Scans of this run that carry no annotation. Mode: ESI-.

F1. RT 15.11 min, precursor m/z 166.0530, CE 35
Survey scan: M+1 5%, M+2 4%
(166.0529 100) / (79.9558 32) / (68.9942 5) / (80.9637 3) / (122.9660 3) /
(140.9766 3) / (60.9917 1)

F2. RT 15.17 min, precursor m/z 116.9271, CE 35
(116.9270 100) / (99.9243 16) / (73.0280 7) / (60.9917 2) / (72.0077 1) /
(72.9684 1) / (74.0232 1) / (100.9245 1) / (99.0070 1)

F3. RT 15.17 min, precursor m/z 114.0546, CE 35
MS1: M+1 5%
(114.0546 100) / (71.0124 9) / (97.9297 3) / (71.0487 2) / (66.0333 1) /
(74.9925 1) / (68.9941 1) / (59.0124 1) / (70.0284 1) / (97.0279 1) /
(57.9432 1) / (74.9184 1)

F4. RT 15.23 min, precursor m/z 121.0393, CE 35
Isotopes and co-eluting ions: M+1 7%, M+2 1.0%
(94.9915 100) / (121.0391 34) / (94.0283 10) / (93.0333 9) / (64.9744 5)

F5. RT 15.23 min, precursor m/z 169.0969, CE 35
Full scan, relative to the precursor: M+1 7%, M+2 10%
(169.0969 100) / (71.0123 6) / (142.1216 5) / (144.9716 4) / (146.9191 3)

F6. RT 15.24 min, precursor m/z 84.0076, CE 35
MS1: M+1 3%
(84.0077 100) / (56.7635 64) / (55.3350 58) / (53.3594 53)

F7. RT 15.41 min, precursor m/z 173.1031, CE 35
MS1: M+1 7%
(131.0811 100) / (154.9459 20) / (154.9584 11) / (173.1041 5) / (156.0765 3) /
(132.0850 3)

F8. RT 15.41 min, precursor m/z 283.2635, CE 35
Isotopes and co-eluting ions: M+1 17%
(283.2636 100) / (104.9178 1)

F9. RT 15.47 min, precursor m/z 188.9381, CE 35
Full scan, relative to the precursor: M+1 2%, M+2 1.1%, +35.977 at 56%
(188.9379 100) / (56.9944 85) / (59.9838 11) / (114.9634 8) / (162.9587 7) /
(148.9601 5) / (99.0412 4) / (141.1884 3) / (184.1453 3) / (150.0796 2) /
(171.9452 2) / (136.9257 2) / (72.0839 2) / (96.0693 2)

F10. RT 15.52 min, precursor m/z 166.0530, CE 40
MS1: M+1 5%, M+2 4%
(166.0530 100) / (79.9558 58) / (68.9943 7) / (80.9637 5) / (122.9661 4) /
(140.9767 3) / (60.9917 2)

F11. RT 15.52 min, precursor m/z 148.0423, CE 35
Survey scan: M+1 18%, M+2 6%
(99.2304 100) / (110.1576 95) / (102.2923 94) / (87.4346 93) / (96.9633 90) /
(73.9692 90) / (91.2668 89) / (70.1278 86) / (100.2843 83) / (67.0176 78)

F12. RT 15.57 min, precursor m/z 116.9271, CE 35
(116.9271 100) / (99.9243 16) / (73.0280 7) / (60.9917 3) / (74.0233 1) /
(72.9682 1) / (72.0076 1) / (100.9243 1) / (99.0072 1)

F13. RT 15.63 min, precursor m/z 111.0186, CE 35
(111.0185 100) / (78.9575 40) / (101.0503 8)

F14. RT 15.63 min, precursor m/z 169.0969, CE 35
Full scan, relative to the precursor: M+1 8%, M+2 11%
(169.0969 100) / (71.0122 10) / (125.0959 6) / (142.1224 4) / (70.0642 3)

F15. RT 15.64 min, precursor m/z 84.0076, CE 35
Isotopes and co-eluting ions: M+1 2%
(64.4991 100) / (70.9380 99) / (50.5093 89)

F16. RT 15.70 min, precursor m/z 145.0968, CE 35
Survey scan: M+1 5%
(145.0968 100) / (102.0546 21) / (56.9944 15) / (128.0338 13) / (101.0704 5) /
(100.9841 3) / (127.0499 3) / (74.0232 2) / (60.9916 2) / (101.0591 2) /
(83.0486 1) / (84.0439 1) / (99.0414 1) / (87.0076 1) / (109.0391 1)

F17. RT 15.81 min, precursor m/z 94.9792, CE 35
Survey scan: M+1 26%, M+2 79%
(94.9792 100) / (76.9686 60)

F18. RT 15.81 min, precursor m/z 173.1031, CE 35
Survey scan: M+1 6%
(131.0811 100) / (154.9461 15) / (90.9700 5) / (173.1032 5) / (154.9585 5) /
(156.0768 4) / (132.0846 3) / (111.0801 2)

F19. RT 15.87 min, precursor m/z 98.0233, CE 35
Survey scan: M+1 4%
(98.0232 100) / (70.0283 5) / (68.9942 3) / (60.9916 2) / (71.0744 1) /
(53.0451 1)

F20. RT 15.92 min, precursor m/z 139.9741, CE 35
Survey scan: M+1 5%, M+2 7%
(95.9842 100) / (60.9916 55) / (72.9682 17) / (56.9943 6) / (84.0075 3)

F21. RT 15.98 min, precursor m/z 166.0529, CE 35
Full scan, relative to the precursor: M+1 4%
(166.0529 100) / (79.9558 34) / (68.9943 15) / (80.9636 3) / (122.9660 3) /
(140.9769 2) / (60.9916 1)

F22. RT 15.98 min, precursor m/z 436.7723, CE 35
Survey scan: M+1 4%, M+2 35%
(236.8602 100) / (254.8709 6) / (72.9682 4)

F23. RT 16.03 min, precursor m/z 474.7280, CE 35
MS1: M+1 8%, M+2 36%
(236.8602 100) / (374.7722 8) / (254.8708 6)

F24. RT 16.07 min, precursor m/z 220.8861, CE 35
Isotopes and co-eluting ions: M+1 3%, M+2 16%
(56.9944 100) / (220.8863 92) / (72.9682 51) / (59.9838 22) / (114.9634 11) /
(60.9916 10) / (130.9370 7) / (74.9663 2) / (99.0411 2)

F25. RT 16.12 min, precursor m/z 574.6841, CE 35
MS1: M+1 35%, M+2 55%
(236.8602 100) / (374.7724 16) / (254.8708 7) / (60.9917 6) / (116.9582 3) /
(392.7826 3) / (72.9683 3)

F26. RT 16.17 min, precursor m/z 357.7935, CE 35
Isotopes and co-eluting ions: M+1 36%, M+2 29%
(236.8605 100) / (254.8716 9) / (72.9683 4) / (203.2253 3) / (69.0027 3) /
(53.9954 2)

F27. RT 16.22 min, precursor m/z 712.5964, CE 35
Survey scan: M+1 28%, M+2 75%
(236.8602 100) / (374.7724 100) / (392.7830 21) / (512.6838 13) / (436.7725 10) /
(254.8711 8) / (60.9917 7) / (72.9683 3) / (116.9583 3)

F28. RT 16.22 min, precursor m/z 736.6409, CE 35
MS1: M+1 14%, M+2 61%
(374.7723 100) / (512.6840 70) / (236.8602 36) / (392.7831 18) / (60.9917 16) /
(436.7725 11) / (116.9581 11) / (72.9682 6) / (56.9666 3)

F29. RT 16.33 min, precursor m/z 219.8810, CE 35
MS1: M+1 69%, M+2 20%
(60.9916 100) / (61.9949 65) / (56.9943 58) / (81.9685 40) / (72.9681 26) /
(174.9225 20) / (156.9127 17) / (59.9838 16) / (191.9589 16) / (83.8768 15) /
(144.8866 14) / (67.0186 12) / (64.9005 10)

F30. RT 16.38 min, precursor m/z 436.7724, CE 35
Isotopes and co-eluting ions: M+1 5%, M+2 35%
(236.8602 100) / (254.8708 5) / (72.9682 4)

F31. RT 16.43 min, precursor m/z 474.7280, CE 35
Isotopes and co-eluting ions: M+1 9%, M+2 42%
(236.8602 100) / (374.7719 8) / (254.8710 7)

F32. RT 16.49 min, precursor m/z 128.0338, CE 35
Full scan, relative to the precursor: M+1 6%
(128.0338 100) / (58.9924 12) / (68.9942 11) / (82.0281 4) / (110.8663 1)

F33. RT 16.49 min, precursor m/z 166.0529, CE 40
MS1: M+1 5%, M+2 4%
(166.0530 100) / (79.9558 59) / (68.9943 15) / (80.9637 4)

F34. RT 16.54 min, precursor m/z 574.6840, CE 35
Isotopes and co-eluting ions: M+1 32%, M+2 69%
(236.8603 100) / (374.7724 17) / (254.8711 8) / (60.9916 5) / (392.7828 3) /
(236.8356 3) / (72.9683 3)

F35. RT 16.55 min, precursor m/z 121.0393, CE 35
(94.9916 100) / (121.0390 29) / (62.9958 28) / (74.9664 19) / (94.0282 15) /
(93.0329 9) / (60.9916 7) / (115.9147 7) / (80.0064 6)

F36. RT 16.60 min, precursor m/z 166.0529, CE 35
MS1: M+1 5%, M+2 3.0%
(81.9516 100) / (134.1215 22) / (139.1149 20) / (77.9548 19)

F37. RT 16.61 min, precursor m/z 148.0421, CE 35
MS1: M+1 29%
(122.8840 100) / (143.3980 94) / (74.0001 80)

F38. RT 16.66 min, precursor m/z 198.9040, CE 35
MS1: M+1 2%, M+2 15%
(60.9917 100) / (154.9140 19) / (172.9247 9) / (128.9954 7) / (72.9681 7) /
(68.9945 2)

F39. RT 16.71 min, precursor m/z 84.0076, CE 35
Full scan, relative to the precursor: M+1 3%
(61.4009 100) / (80.9902 86) / (67.0187 75) / (67.8014 72) / (67.2263 71)

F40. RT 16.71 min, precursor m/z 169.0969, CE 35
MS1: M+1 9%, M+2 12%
(169.0968 100) / (71.0124 7) / (142.1220 5) / (81.9517 5)

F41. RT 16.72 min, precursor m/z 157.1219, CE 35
(157.1221 100) / (74.9923 36) / (113.0592 14) / (75.9930 4) / (60.9915 3) /
(56.9944 3) / (101.9235 3) / (94.9792 3) / (72.9681 2)

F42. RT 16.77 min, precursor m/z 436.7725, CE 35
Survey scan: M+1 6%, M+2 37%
(236.8603 100) / (254.8708 6) / (72.9683 3)

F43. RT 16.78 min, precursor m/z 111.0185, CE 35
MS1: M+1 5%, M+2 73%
(111.0184 100) / (78.9576 27) / (55.2102 11) / (90.6776 10) / (74.2205 9) /
(50.3785 9) / (87.3541 9) / (59.2159 9) / (63.3267 9) / (86.7109 9) /
(75.3398 8) / (58.7238 8) / (54.3788 7)

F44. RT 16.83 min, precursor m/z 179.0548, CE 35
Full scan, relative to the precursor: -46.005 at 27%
(179.0548 100) / (87.0073 87) / (161.0442 74) / (137.0816 47) / (108.9325 46) /
(71.9201 26) / (89.0232 25) / (96.0981 24)

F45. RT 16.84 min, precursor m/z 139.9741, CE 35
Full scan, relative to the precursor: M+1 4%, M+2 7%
(95.9842 100) / (60.9917 49) / (72.9681 39) / (138.0652 6) / (74.9925 5) /
(51.0116 5)

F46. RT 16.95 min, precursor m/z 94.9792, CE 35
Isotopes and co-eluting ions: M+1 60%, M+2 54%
(94.9791 100) / (76.9686 65)

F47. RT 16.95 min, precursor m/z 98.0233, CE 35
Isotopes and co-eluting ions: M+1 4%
(98.0233 100) / (70.0284 5) / (68.9942 3) / (60.9914 1)

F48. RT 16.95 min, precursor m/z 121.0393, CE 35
(94.9915 100) / (121.0395 20) / (93.0334 7) / (94.0286 7) / (80.9382 4) /
(111.0901 3)

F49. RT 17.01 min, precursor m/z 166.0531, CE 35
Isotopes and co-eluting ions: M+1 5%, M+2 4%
(166.0530 100) / (79.9559 32) / (68.9943 6) / (80.9637 3)

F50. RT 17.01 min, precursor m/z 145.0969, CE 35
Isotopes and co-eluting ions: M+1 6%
(145.0968 100) / (56.9944 15) / (102.0546 6) / (101.0705 5) / (128.0338 4) /
(100.9842 4) / (127.0498 3) / (60.9916 2) / (74.0232 1) / (84.0441 1) /
(83.0488 1) / (101.0595 1) / (108.9896 1) / (109.0396 1) / (99.0803 1) /
(58.0284 1) / (59.0126 1) / (110.8800 1) / (112.9924 1)

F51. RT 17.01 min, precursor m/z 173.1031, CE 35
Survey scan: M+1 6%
(131.0811 100) / (90.9699 27) / (154.9588 20) / (154.9461 17) / (173.1033 5) /
(132.0848 3)

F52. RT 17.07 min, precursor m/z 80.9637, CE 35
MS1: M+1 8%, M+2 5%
(80.9637 100) / (57.8569 1) / (55.8021 1)

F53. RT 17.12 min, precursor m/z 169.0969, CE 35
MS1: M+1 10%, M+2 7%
(169.0969 100) / (71.0124 4) / (105.9594 3) / (95.9313 3) / (82.0285 3) /
(125.0963 3) / (65.0131 3) / (59.9380 3)

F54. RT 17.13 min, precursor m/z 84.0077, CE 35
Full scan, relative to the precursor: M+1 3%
(51.1492 100) / (64.0039 100) / (57.1988 93)

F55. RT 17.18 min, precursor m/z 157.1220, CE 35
(157.1221 100) / (74.9924 48) / (90.9699 18) / (113.0592 15) / (75.9930 8) /
(60.9917 6) / (78.9573 4) / (56.9942 4) / (112.9491 2) / (95.0741 2)

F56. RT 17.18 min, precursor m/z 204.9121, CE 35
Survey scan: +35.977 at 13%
(204.9122 100) / (56.9944 89) / (59.9838 12) / (72.9682 11) / (114.9636 10) /
(120.9709 9) / (68.0825 5) / (123.9484 4) / (84.9200 4)

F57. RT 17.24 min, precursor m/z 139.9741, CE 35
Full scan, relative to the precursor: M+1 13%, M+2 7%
(95.9842 100) / (74.9922 74) / (60.9919 42) / (72.9683 24) / (73.0280 20) /
(108.0103 13)

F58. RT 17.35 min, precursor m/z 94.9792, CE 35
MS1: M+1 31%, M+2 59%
(94.9791 100) / (76.9685 60)

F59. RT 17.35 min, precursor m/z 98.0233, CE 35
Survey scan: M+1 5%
(98.0232 100) / (70.0284 5) / (68.9942 2)

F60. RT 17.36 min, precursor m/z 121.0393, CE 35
(94.9916 100) / (121.0391 19) / (79.9559 5) / (94.0284 5) / (71.0123 4)

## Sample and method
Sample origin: Saccharomyces cerevisiae
MS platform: Thermo Q Exactive Orbitrap
Extract: 80% methanol
Medium: yeast Synthetic Complete Medium
Genotype: wild type
Material: yeast cells
Study: A pathogenic role for histone H3 copper reductase activity in a yeast model of Friedreich’s Ataxia
Accession: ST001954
